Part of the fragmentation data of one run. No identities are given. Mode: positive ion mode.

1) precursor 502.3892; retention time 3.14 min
[502.3849,100]|[442.3705,30]|[484.3729,23]|[361.2723,19]|[443.3457,13]|[466.3575,10]|[443.2784,7]|[116.9743,5]|[442.2108,4]|[441.3732,3]|[179.0687,3]|[443.2632,2]|[309.2081,2]|[195.0322,2]|[323.2288,2]|[177.0659,1]|[485.3470,1]|[466.3849,1]|[461.2371,1]|[308.2991,1]|[191.0754,1]

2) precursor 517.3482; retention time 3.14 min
[517.3517,100]|[232.9815,14]|[309.2076,10]|[193.0445,10]|[455.3485,9]|[195.0351,8]|[59.0654,8]|[374.9481,5]|[499.3282,5]|[347.2978,4]|[193.0665,3]

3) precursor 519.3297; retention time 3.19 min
[519.3362,100]|[459.3057,62]|[195.0356,51]|[235.0785,40]|[461.2975,24]|[361.2704,14]|[461.3790,12]|[177.0253,11]|[461.3925,6]|[59.0633,6]|[351.3117,5]|[167.0698,5]|[234.9909,4]|[232.9799,4]|[501.2867,4]|[123.1318,4]|[441.9831,4]|[385.3088,4]|[69.0709,3]|[123.1153,3]|[477.3143,3]|[116.9712,3]|[417.0788,2]|[211.0825,1]|[191.0641,1]

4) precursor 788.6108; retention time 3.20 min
[444.2729,100]|[443.2687,90]|[728.5427,60]|[309.2109,29]|[654.5109,22]|[310.2140,22]|[603.5347,13]|[636.5013,13]|[383.2479,11]|[384.2499,9]|[184.0739,7]|[402.2610,6]|[401.2595,6]|[770.4974,5]|[653.4943,5]|[771.5803,5]|[786.0806,5]|[327.2188,3]|[710.4760,3]|[706.4704,3]|[727.5305,3]|[727.5480,3]|[771.5996,3]|[442.8766,2]|[328.2188,2]|[461.2725,2]|[786.0441,2]

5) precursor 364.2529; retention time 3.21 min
[323.2259,100]|[329.2950,24]|[347.3073,15]|[341.2393,11]|[255.2601,5]|[328.2930,4]|[273.2722,3]|[254.2572,2]

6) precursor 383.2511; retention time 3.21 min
[323.2255,100]|[383.2566,27]|[341.2348,10]|[324.2271,4]

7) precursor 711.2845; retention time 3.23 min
[427.0117,100]|[711.2811,96]|[324.9067,13]|[445.0217,11]|[309.2099,6]|[232.9809,4]|[342.9205,4]

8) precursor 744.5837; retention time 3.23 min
[744.5869,100]|[727.5540,12]|[550.3923,5]|[427.0023,5]|[668.5228,3]|[184.0759,2]|[89.0622,2]|[221.1304,2]|[133.0866,2]|[400.2985,2]|[686.3901,2]|[357.3375,2]|[559.4506,1]|[503.3067,1]|[324.9025,1]|[117.0894,1]|[726.5718,1]|[726.4122,1]|[656.3694,1]

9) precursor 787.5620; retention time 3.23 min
[787.5613,100]|[443.2679,73]|[727.5414,24]|[309.2109,16]|[383.2470,8]|[653.4998,7]|[635.4923,7]|[401.2571,5]|[184.0730,2]

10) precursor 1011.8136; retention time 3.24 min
[1011.8120,100]|[667.5184,88]|[727.5358,12]|[309.2100,4]|[653.5024,3]|[635.4923,2]|[383.2457,2]

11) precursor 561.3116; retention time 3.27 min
[217.0175,100]|[561.3082,33]|[501.2840,26]|[501.1397,20]|[367.2907,14]|[519.2852,9]|[543.3442,7]|[501.3535,7]|[520.2696,2]

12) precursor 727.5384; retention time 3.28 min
[667.5147,100]|[443.2667,20]|[533.3575,16]|[323.2264,15]|[667.5617,13]|[692.4762,13]|[441.9851,12]|[309.2102,12]|[607.4988,10]|[442.9895,9]|[705.5086,6]|[515.3531,4]|[522.3792,3]|[383.2531,3]|[725.2100,3]|[667.4480,3]

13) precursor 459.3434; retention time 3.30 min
[459.3474,100]|[441.3412,9]|[399.3259,9]|[441.3621,5]|[265.1693,4]|[417.3426,4]|[413.3531,3]|[399.2499,3]|[265.1194,3]|[399.2721,2]|[418.2414,2]|[195.0323,2]|[265.2495,2]|[400.2552,2]|[381.3168,2]|[161.1357,1]|[397.1884,1]|[133.0960,1]|[403.2023,1]|[418.2711,1]|[399.0807,1]|[165.0892,1]|[347.1376,1]|[301.1405,1]|[59.0674,1]|[209.1328,1]|[69.0815,1]|[137.0618,1]|[442.3704,1]|[95.0894,1]

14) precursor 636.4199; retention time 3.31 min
[525.0153,100]|[636.4130,92]|[601.0841,69]|[541.0486,69]|[463.0015,61]|[446.9692,39]|[384.9546,26]|[495.4056,25]|[619.0921,18]|[197.0775,14]|[441.9860,11]|[618.0027,9]|[388.9819,8]|[451.0002,8]|[587.0330,7]|[339.8835,6]|[517.2534,5]|[184.0747,5]|[135.0638,5]|[307.1331,4]|[618.4235,4]|[464.9779,4]|[595.1960,4]|[508.9846,4]|[195.0374,3]|[518.2831,3]|[442.3947,3]|[618.1823,3]|[535.2254,2]|[463.0370,2]|[523.0289,2]|[396.1497,2]|[599.2207,2]|[576.3289,2]

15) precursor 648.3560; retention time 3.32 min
[454.3308,100]|[648.3638,53]|[588.1903,19]|[525.0163,18]|[553.0574,15]|[613.0723,14]|[460.3675,14]|[195.0389,13]|[603.0770,12]|[587.0316,12]|[629.9998,11]|[631.3619,9]|[630.1942,9]|[396.9528,7]|[196.0426,7]|[587.0661,7]|[619.1556,7]|[400.9823,6]|[217.0161,5]|[630.3911,5]|[630.4938,5]|[313.1423,5]|[552.9688,5]|[527.0223,5]|[59.0685,4]|[592.4031,4]|[386.2274,4]|[630.4717,4]|[592.4238,3]|[588.2629,3]|[260.0725,3]|[570.2292,3]|[508.9910,3]|[184.0708,3]

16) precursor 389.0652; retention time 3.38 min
[195.0362,100]|[116.9683,31]|[371.0545,18]|[389.0642,4]|[134.9785,4]|[152.9891,2]

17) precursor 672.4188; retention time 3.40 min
[478.3855,100]|[460.3753,75]|[672.4169,68]|[195.0343,32]|[442.3621,8]|[449.3581,6]|[140.0714,6]|[458.9559,5]|[442.3841,4]|[116.9712,3]

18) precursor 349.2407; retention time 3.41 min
[349.2444,100]|[195.0386,20]|[307.9789,8]|[286.9031,5]|[149.0394,4]|[266.1183,3]|[265.1642,3]|[227.0866,3]|[163.8615,2]

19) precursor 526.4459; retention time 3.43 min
[526.4478,100]|[463.3759,38]|[491.3790,29]|[445.3659,17]|[405.3325,7]|[177.0871,6]|[508.3336,5]|[181.1228,5]|[281.1441,4]|[491.3597,4]|[269.1027,4]|[337.3036,4]|[155.1049,3]|[337.2694,3]|[508.3640,3]|[508.4785,3]|[463.4110,3]|[431.3157,3]|[403.3554,3]|[141.0525,2]|[221.1149,2]|[207.2154,2]|[185.0835,2]|[181.0868,2]|[161.0979,2]

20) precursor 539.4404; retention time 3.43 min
[539.4420,100]|[59.0635,44]|[416.3531,11]|[462.3791,8]|[479.3406,6]|[195.0409,6]|[59.0851,4]|[161.1543,1]

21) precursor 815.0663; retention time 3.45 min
[621.0379,100]|[603.0333,81]|[797.0677,53]|[427.0104,47]|[324.9014,5]|[445.0165,3]|[500.9252,2]

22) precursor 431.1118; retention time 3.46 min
[237.0833,100]|[195.0358,66]|[116.9681,19]|[134.9793,4]|[114.9519,3]|[217.0138,2]|[237.1173,2]

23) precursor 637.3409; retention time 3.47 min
[581.2422,100]|[526.0189,57]|[463.9980,38]|[525.1824,34]|[542.0535,32]|[581.2858,30]|[602.0893,26]|[385.9566,25]|[463.0039,19]|[393.0927,17]|[447.9773,17]|[541.0560,16]|[353.1912,16]|[619.0049,15]|[635.3450,14]|[525.0153,14]|[559.2793,13]|[337.0227,12]|[525.2123,12]|[628.9513,9]|[165.0315,8]|[579.3604,8]|[443.3484,7]|[421.2162,7]|[337.0538,6]|[446.9697,6]|[177.1102,6]|[353.2159,5]|[577.3063,5]|[542.0813,5]|[469.1514,5]|[241.0602,4]|[421.2000,4]|[234.9897,4]|[147.1136,3]|[252.9918,3]

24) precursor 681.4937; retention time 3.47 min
[681.4949,100]|[487.3978,77]|[201.0461,9]|[469.3897,8]|[672.9818,8]|[133.0851,5]|[679.3428,3]|[451.3676,3]|[341.3430,3]|[177.1115,2]|[89.0609,2]|[663.4724,2]|[663.5048,2]|[679.4124,2]|[487.3478,2]

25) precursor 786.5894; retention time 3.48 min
[786.5952,100]|[311.2930,15]|[184.0733,9]|[769.5575,4]|[769.5854,4]|[768.5243,3]|[177.1097,2]|[443.3722,1]|[503.3742,1]|[306.1375,1]|[503.3557,1]|[768.4619,1]|[133.0857,1]|[627.4601,1]|[364.2581,1]|[311.3192,1]|[628.4570,1]|[622.2661,1]|[601.5087,1]|[131.0824,1]|[783.9796,1]|[768.4938,1]|[768.5733,1]

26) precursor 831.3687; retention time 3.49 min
[831.3671,100]|[195.0356,62]|[619.0127,24]|[618.0192,21]|[637.3556,15]|[771.2368,12]|[813.0436,11]|[184.0706,5]|[813.2784,4]|[637.0314,4]|[637.3260,4]|[427.0070,3]|[116.9683,2]|[813.3187,1]

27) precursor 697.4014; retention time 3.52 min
[503.3705,100]|[697.4008,78]|[217.0175,59]|[637.2999,11]|[485.3641,5]|[637.3248,4]|[662.4532,3]|[581.2374,3]|[501.7733,3]

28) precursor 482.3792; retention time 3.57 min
[307.2989,100]|[289.2888,23]|[465.3850,21]|[350.3441,19]|[464.3284,17]|[465.4078,13]|[447.3723,11]|[465.3635,10]|[163.1479,10]|[195.0347,6]|[465.3409,6]|[176.0895,4]|[133.1004,4]|[151.1482,4]|[140.0793,3]|[81.0721,3]|[200.0416,3]|[177.1640,3]|[89.0590,3]|[464.3556,3]|[464.4168,3]|[441.3044,3]|[191.1849,3]|[429.3611,3]|[137.1280,3]|[419.3535,3]|[123.1184,2]|[159.0661,2]|[149.1358,2]|[141.0546,2]|[306.3498,2]|[256.1190,2]|[111.0839,2]|[109.1002,2]

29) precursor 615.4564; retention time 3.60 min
[615.4561,100]|[606.9406,21]|[133.0875,8]|[177.1116,6]|[89.0611,5]|[555.2077,5]|[555.2599,5]|[613.4865,4]|[195.0360,4]|[555.3140,3]|[397.2436,3]|[480.7930,2]|[385.3691,2]|[495.2305,2]|[117.0935,2]|[296.0336,1]|[480.8270,1]|[421.3770,1]|[124.0802,1]|[175.0932,1]|[421.3226,1]|[597.3809,1]|[584.9448,1]|[221.1417,1]|[309.1863,1]|[472.2802,1]|[116.9679,1]|[71.0884,1]|[421.2357,1]|[421.3400,1]|[397.2844,1]|[377.8083,1]|[87.0441,1]|[221.1617,1]|[341.3323,1]|[161.1189,1]

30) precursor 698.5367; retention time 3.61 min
[698.5314,100]|[311.2937,21]|[663.4836,18]|[509.3833,9]|[493.3865,8]|[681.5161,8]|[399.2384,8]|[638.3104,6]|[491.3783,4]|[227.1261,4]|[656.3157,4]|[504.3704,3]|[582.2449,3]|[489.3512,2]|[611.4638,2]|[529.3773,2]|[629.4772,2]|[587.0372,2]|[557.4119,2]|[525.0146,2]|[133.0872,2]|[544.1873,1]|[503.3762,1]|[603.0555,1]|[600.2459,1]|[369.1745,1]|[613.4862,1]|[645.4496,1]|[681.4866,1]|[425.2529,1]|[443.3680,1]|[425.2129,1]|[217.0155,1]|[155.1051,1]|[253.1436,1]|[109.1030,1]

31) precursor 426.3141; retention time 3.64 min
[370.2517,100]|[314.1875,41]|[299.1658,19]|[355.2278,18]|[243.1017,17]|[258.1240,13]|[408.2561,3]|[325.0696,3]|[149.0243,3]

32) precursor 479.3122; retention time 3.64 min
[479.3119,100]|[285.1320,10]|[461.3723,10]|[195.0382,9]|[461.4122,7]|[446.3386,6]|[462.1382,4]|[127.0817,2]|[125.0623,2]|[285.1648,2]|[461.3516,1]|[393.0213,1]|[221.0848,1]|[59.0627,1]

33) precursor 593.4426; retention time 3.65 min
[593.4421,100]|[584.9294,24]|[533.2378,15]|[195.0342,13]|[177.1123,10]|[133.0856,8]|[584.9488,8]|[89.0627,7]|[458.7844,6]|[265.1646,4]|[221.1445,4]|[533.3380,4]|[575.4060,3]|[533.2979,3]|[116.9705,3]|[265.1829,3]|[385.3699,3]|[196.0341,2]|[243.1512,2]|[399.2476,2]|[117.0915,2]|[551.2633,2]|[59.0629,1]|[152.9885,1]|[459.1289,1]|[399.2259,1]|[356.0499,1]|[314.9885,1]

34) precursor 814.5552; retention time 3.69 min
[814.5546,100]|[796.5439,16]|[184.0735,11]|[811.9816,1]|[673.5141,1]|[629.5333,1]|[125.0010,1]

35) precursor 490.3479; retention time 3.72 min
[178.0494,100]|[332.3282,93]|[430.3253,80]|[412.3262,69]|[402.3491,51]|[472.3328,37]|[119.0871,28]|[152.0755,21]|[192.0636,12]

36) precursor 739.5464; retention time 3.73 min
[739.5399,100]|[679.3589,6]|[195.0338,3]|[217.0146,2]|[721.5200,2]|[59.0744,1]|[381.2947,1]|[59.0622,1]

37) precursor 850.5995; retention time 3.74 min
[850.5922,100]|[505.3530,18]|[815.5672,12]|[791.4539,12]|[627.4678,6]|[277.2148,6]|[832.5851,6]|[832.5448,5]|[799.5724,4]|[645.4758,4]|[293.2131,3]|[423.2714,3]|[643.4519,3]|[797.5515,3]|[521.3396,3]|[746.5499,3]|[677.4777,3]|[675.4434,3]|[667.4767,3]|[799.5425,2]|[447.3135,2]|[275.1967,2]|[179.1404,2]|[675.4617,2]|[184.0763,2]|[614.4246,2]|[171.0995,2]|[790.3493,1]|[727.4716,1]|[195.0336,1]|[590.3688,1]|[243.2072,1]|[543.3662,1]|[529.3937,1]|[523.3773,1]|[799.6111,1]

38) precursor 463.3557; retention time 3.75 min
[463.3536,100]|[445.3765,22]|[427.3646,13]|[446.3568,9]|[177.0921,8]|[404.3574,8]|[403.3588,8]|[428.3658,7]|[402.3537,5]|[156.0655,4]|[369.3381,3]|[159.1107,3]|[380.1885,3]|[195.0379,3]|[173.1298,2]|[281.0511,2]|[231.1363,2]|[57.0719,2]|[445.4096,2]|[417.3804,2]|[149.1043,2]|[333.2425,2]|[139.0770,2]|[303.2717,2]|[119.0872,1]|[145.1001,1]|[139.0375,1]|[399.3501,1]|[181.0823,1]|[171.1172,1]|[157.0622,1]|[149.1422,1]|[131.0850,1]

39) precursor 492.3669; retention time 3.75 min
[492.3696,100]|[195.0368,19]|[390.9638,12]|[211.1906,7]|[172.1280,2]

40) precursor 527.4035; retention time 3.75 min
[527.4054,100]|[133.0867,26]|[518.8936,21]|[509.4307,17]|[265.1681,3]|[221.1562,3]|[57.0825,1]

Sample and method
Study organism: Homo sapiens/Rattus norvegicus
Sample: method: QTOF positive mode
Study: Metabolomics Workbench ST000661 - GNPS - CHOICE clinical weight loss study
